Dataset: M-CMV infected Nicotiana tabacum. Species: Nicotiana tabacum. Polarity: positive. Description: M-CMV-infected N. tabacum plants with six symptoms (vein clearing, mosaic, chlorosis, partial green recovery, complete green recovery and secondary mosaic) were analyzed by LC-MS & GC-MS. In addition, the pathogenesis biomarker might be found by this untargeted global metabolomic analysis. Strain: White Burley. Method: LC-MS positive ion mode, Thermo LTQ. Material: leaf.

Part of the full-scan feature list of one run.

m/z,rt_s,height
755.5,220,1.5e4
286.3,220,1.5e4
445.4,220,1.3e4
253.2,220,1.2e4
164.1,221,6.9e4
519.2,221,4.1e4
406.1,221,2.5e4
411.3,221,2.3e4
541.4,221,1.4e4
334.2,221,1.4e4
407.3,221,1.3e4
845.5,221,3.6e4
841.0,221,2.3e4
378.2,222,4.4e4
379.3,222,4.2e4
306.3,222,4.0e4
230.1,222,2.8e4
434.2,222,1.5e4
325.3,222,1.4e4
686.2,222,2.1e4
472.2,222,2.0e4
354.2,222,1.8e4
459.5,222,1.3e4
236.1,223,4.7e4
162.1,223,3.1e4
145.1,223,2.6e4
364.2,223,1.5e4
659.2,223,6.7e4
468.3,223,3.3e4
268.1,223,2.0e4
308.3,223,1.6e4
681.5,223,1.5e4
307.3,223,1.4e4
405.4,223,1.2e4
469.5,223,2.6e4
390.2,223,1.8e4
340.2,223,1.3e4
604.3,224,2.3e4
273.2,224,1.7e4
609.4,224,1.3e4
121.0,224,1.4e4
238.3,224,1.3e4
177.1,224,1.2e4
570.4,224,1.2e4
209.2,225,3.4e4
360.2,225,2.5e4
365.3,225,1.9e4
317.2,225,1.9e4
455.3,225,1.6e4
461.4,225,1.6e4
546.3,225,1.3e4
757.5,225,1.3e4
361.2,225,1.2e4
387.2,225,4.0e4
654.7,225,1.3e4
456.4,225,1.2e4
270.2,226,3.7e4
821.3,226,2.6e4
401.3,226,2.4e4
472.6,226,2.4e4
263.2,226,1.8e4
771.5,226,1.6e4
276.2,226,1.3e4
176.1,226,4.1e4
545.4,226,1.4e4
350.5,226,1.3e4
402.2,226,1.3e4
861.5,227,3.8e4
239.2,227,1.9e4
521.3,227,5.9e4
345.4,227,2.6e4
331.2,227,1.5e4
346.3,227,1.4e4
86.3,227,3.7e4
296.0,228,4.8e4
451.3,228,2.1e4
362.3,228,1.9e4
760.0,228,1.4e4
463.2,228,1.2e4
225.1,228,5.8e4
493.5,228,2.8e4
190.1,229,4.5e4
492.4,229,3.5e4
823.3,229,1.9e4
91.0,229,6.0e4
321.3,229,5.5e4
183.0,229,5.0e4
856.2,229,2.8e4
423.3,229,2.4e4
313.0,229,2.2e4
314.1,229,2.1e4
294.4,229,1.6e4
284.3,229,1.5e4
569.9,229,1.2e4
168.0,230,7.1e4
172.1,230,7.1e4
300.1,230,5.2e4
166.2,230,4.1e4
303.5,230,3.3e4
534.1,230,2.6e4
